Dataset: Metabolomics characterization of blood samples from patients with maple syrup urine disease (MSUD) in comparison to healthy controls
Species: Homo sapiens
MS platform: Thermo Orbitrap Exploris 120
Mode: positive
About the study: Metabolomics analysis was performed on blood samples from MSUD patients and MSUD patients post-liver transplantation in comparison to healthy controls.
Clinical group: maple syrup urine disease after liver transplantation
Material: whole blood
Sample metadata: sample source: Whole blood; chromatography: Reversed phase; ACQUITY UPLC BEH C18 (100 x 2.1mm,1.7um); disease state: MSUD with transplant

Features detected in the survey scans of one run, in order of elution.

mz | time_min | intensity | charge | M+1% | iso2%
288.918 | 0.44 | 1.4e6 | - | - | -
372.879 | 0.44 | 1.3e6 | 1 | 13 | 29
252.882 | 0.44 | 1.1e6 | - | - | -
440.867 | 0.44 | 9.4e5 | - | - | -
324.862 | 0.44 | 4.5e5 | - | - | -
350.885 | 0.44 | 4.0e5 | - | - | -
220.931 | 0.44 | 3.8e5 | - | - | -
356.906 | 0.44 | 3.8e5 | - | - | -
670.759 | 0.44 | 3.7e5 | - | - | -
112.087 | 0.44 | 3.6e5 | - | - | -
508.855 | 0.44 | 3.3e5 | - | - | -
722.772 | 0.44 | 2.6e5 | - | - | -
738.747 | 0.44 | 2.5e5 | - | - | -
686.732 | 0.44 | 2.3e5 | - | - | -
588.794 | 0.44 | 2.3e5 | - | - | -
476.811 | 0.44 | 2.2e5 | - | - | -
806.733 | 0.44 | 1.8e5 | - | - | -
672.757 | 0.44 | 1.8e5 | - | - | -
540.803 | 0.45 | 1.4e6 | 1 | 18 | 39
404.828 | 0.45 | 1.4e6 | 1 | 13 | 44
298.187 | 0.45 | 9.9e5 | - | - | -
608.791 | 0.45 | 8.7e5 | 1 | 24 | 41
708.727 | 0.45 | 8.2e5 | 1 | 38 | 52
524.829 | 0.45 | 7.7e5 | - | - | -
420.805 | 0.45 | 6.6e5 | - | - | -
338.842 | 0.45 | 5.4e5 | - | - | -
760.740 | 0.45 | 4.1e5 | - | - | -
504.767 | 0.45 | 3.9e5 | - | - | -
642.737 | 0.45 | 3.9e5 | - | - | -
592.816 | 0.45 | 3.5e5 | - | - | -
574.751 | 0.45 | 3.3e5 | - | - | -
309.125 | 0.45 | 3.2e5 | - | - | -
844.702 | 0.45 | 3.1e5 | - | - | -
726.699 | 0.45 | 3.1e5 | - | - | -
808.663 | 0.45 | 2.6e5 | - | - | -
422.803 | 0.45 | 2.1e5 | - | - | -
660.804 | 0.45 | 1.9e5 | - | - | -
424.893 | 0.45 | 1.8e5 | - | - | -
822.708 | 0.45 | 1.7e5 | - | - | -
878.648 | 0.45 | 1.7e5 | - | - | -
762.737 | 0.45 | 1.6e5 | - | - | -
753.717 | 0.45 | 1.5e5 | - | - | -
624.765 | 0.45 | 1.1e6 | 1 | 18 | 44
640.740 | 0.45 | 8.2e5 | - | - | -
692.752 | 0.45 | 7.7e5 | 1 | 33 | 51
572.753 | 0.45 | 6.6e5 | - | - | -
724.701 | 0.45 | 5.3e5 | - | - | -
792.689 | 0.45 | 4.8e5 | 1 | 39 | 53
776.714 | 0.45 | 4.7e5 | - | - | -
193.035 | 0.45 | 4.7e5 | - | - | -
676.778 | 0.45 | 4.6e5 | - | - | -
860.675 | 0.45 | 4.1e5 | 1 | 33 | 62
656.715 | 0.45 | 4.0e5 | - | - | -
778.712 | 0.45 | 4.0e5 | - | - | -
770.691 | 0.45 | 3.0e5 | - | - | -
744.766 | 0.45 | 2.8e5 | - | - | -
762.703 | 0.45 | 2.3e5 | - | - | -
754.719 | 0.45 | 2.3e5 | 1 | 51 | -
276.996 | 0.45 | 2.2e5 | - | - | -
777.677 | 0.45 | 1.9e5 | - | - | -
740.677 | 0.45 | 1.8e5 | - | - | -
728.710 | 0.45 | 1.8e5 | - | - | -
803.685 | 0.45 | 1.6e5 | - | - | -
727.711 | 0.45 | 1.5e5 | - | - | -
906.668 | 0.45 | 1.5e5 | - | - | -
560.773 | 0.45 | 1.3e5 | - | - | -
730.720 | 0.46 | 1.2e6 | 1 | 31 | 53
814.682 | 0.46 | 1.1e6 | - | - | -
762.668 | 0.46 | 1.0e6 | 1 | 35 | 50
714.746 | 0.46 | 9.3e5 | - | - | -
612.717 | 0.46 | 9.2e5 | - | - | -
680.704 | 0.46 | 8.9e5 | - | - | -
546.823 | 0.46 | 8.8e5 | - | - | -
630.785 | 0.46 | 8.4e5 | - | - | -
830.656 | 0.46 | 8.2e5 | - | - | -
694.681 | 0.46 | 8.1e5 | - | - | -
798.708 | 0.46 | 8.0e5 | - | - | -
462.862 | 0.46 | 7.2e5 | - | - | -
832.654 | 0.46 | 7.0e5 | - | - | -
278.869 | 0.46 | 6.2e5 | - | - | -
816.679 | 0.46 | 5.7e5 | - | - | -
898.643 | 0.46 | 4.9e5 | - | - | -
846.630 | 0.46 | 4.8e5 | - | - | -
626.693 | 0.46 | 4.3e5 | - | - | -
882.670 | 0.46 | 4.0e5 | - | - | -
782.734 | 0.46 | 3.6e5 | - | - | -
800.706 | 0.46 | 3.6e5 | - | - | -
848.627 | 0.46 | 3.5e5 | - | - | -
210.882 | 0.46 | 3.5e5 | - | - | -
900.642 | 0.46 | 3.3e5 | - | - | -
716.745 | 0.46 | 3.2e5 | - | - | -
310.913 | 0.46 | 3.2e5 | - | - | -
797.661 | 0.46 | 3.1e5 | - | - | -
374.973 | 0.46 | 3.0e5 | - | - | -
854.653 | 0.46 | 2.9e5 | - | - | -
546.727 | 0.46 | 2.9e5 | - | - | -
632.782 | 0.46 | 2.9e5 | - | - | -
169.095 | 0.46 | 2.6e5 | - | - | -
804.684 | 0.46 | 2.6e5 | - | - | -
396.872 | 0.46 | 2.6e5 | - | - | -
